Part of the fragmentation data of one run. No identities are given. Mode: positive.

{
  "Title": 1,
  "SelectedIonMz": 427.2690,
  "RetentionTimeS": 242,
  "peaks": [[93.0694, 30], [109.0654, 37], [127.0759, 34], [143.1077, 33], [188.0515, 23], [211.1328, 35], [239.1355, 25], [249.1562, 24], [275.1362, 24], [375.2693, 28], [407.2527, 22], [411.2461, 26], [425.2614, 31], [427.2682, 100]]
}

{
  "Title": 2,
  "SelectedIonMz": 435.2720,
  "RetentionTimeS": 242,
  "peaks": [[153.0913, 10], [158.0932, 7], [188.0780, 7], [189.1353, 6], [228.1470, 6], [231.1241, 12], [237.0742, 7], [319.1611, 7], [321.1712, 6], [399.2263, 10], [401.2104, 11], [419.2727, 10], [433.2690, 7], [435.2705, 100]]
}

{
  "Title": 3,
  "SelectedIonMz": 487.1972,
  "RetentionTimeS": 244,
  "peaks": [[140.0927, 15], [153.0510, 14], [167.1048, 15], [176.1173, 17], [178.0557, 17], [179.0711, 20], [235.0981, 17], [261.1075, 39], [262.1191, 20], [325.1469, 100], [326.1480, 39], [451.2664, 36], [453.2447, 16], [485.2687, 15]]
}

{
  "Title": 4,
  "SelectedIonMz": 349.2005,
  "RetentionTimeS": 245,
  "peaks": [[173.1186, 10], [179.1072, 6], [179.1522, 7], [184.0790, 8], [195.1034, 9], [209.1604, 7], [211.1294, 8], [225.0757, 7], [251.1928, 7], [259.1699, 13], [261.1460, 14], [333.2074, 11], [347.1789, 7], [349.1965, 100]]
}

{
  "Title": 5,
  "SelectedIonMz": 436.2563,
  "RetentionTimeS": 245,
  "peaks": [[147.0795, 28], [161.0635, 24], [213.1098, 24], [227.1290, 55], [231.1206, 100], [245.1374, 65], [297.0556, 23], [319.1582, 25], [383.1964, 24], [399.2265, 30], [401.2173, 79], [402.2326, 35], [425.1555, 27], [433.2592, 24]]
}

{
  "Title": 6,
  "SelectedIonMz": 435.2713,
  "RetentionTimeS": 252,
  "peaks": [[149.0979, 3], [163.1148, 4], [183.0652, 8], [193.1647, 3], [207.1484, 5], [212.0617, 4], [245.0389, 4], [248.1356, 3], [255.1261, 3], [353.2249, 5], [417.2665, 5], [433.2213, 9], [433.2623, 13], [435.2736, 100]]
}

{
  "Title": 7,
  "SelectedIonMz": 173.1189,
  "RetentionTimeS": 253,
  "peaks": [[109.0976, 50], [155.1073, 100], [173.1178, 59]]
}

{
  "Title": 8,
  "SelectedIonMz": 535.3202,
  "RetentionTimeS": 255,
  "peaks": [[125.0946, 12], [137.0611, 7], [139.0499, 6], [165.0765, 6], [170.1042, 6], [198.0773, 8], [245.1442, 7], [334.2142, 6], [355.1182, 7], [419.2580, 6], [517.3163, 7], [533.2721, 7], [533.3114, 34], [535.3253, 100]]
}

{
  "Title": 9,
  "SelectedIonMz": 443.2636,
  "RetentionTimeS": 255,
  "peaks": [[95.0846, 39], [113.0650, 33], [143.1035, 47], [183.1027, 40], [209.1421, 45], [232.1431, 31], [251.1307, 32], [289.1863, 32], [307.1880, 33], [344.2127, 43], [409.2602, 32], [427.2496, 34], [441.1981, 52], [443.2669, 100]]
}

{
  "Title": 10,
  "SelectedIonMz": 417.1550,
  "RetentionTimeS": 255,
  "peaks": [[157.1257, 46], [171.1087, 51], [181.0503, 70], [191.0708, 100], [203.1474, 43], [227.1281, 48], [255.2223, 59], [272.1044, 47], [335.2156, 43], [366.2537, 51], [381.2294, 64], [383.2542, 50], [399.2033, 62], [417.1524, 56]]
}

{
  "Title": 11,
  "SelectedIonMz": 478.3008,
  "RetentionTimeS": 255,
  "peaks": [[123.0421, 63], [125.1004, 53], [133.0890, 54], [137.0565, 69], [163.0377, 53], [163.1081, 86], [195.0775, 59], [245.1391, 77], [253.0896, 56], [276.1905, 51], [443.2662, 67], [444.2845, 97], [476.3186, 77], [478.3056, 100]]
}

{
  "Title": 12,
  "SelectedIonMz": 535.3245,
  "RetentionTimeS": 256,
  "peaks": [[191.1085, 8], [221.1004, 8], [227.1288, 6], [246.0856, 7], [247.1327, 8], [251.0713, 7], [291.2014, 7], [314.0991, 8], [323.1264, 7], [419.2381, 8], [480.3019, 8], [517.2759, 9], [533.3123, 41], [535.3256, 100]]
}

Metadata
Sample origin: Homo sapiens
MS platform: maXis
Preparation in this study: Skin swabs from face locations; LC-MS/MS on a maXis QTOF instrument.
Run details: treatment: Colgate facial cleanser; time: day 1, 8 hours after first use; material: facial skin swab
Title: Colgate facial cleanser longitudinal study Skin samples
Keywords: Facial cleanser, skin, temporal
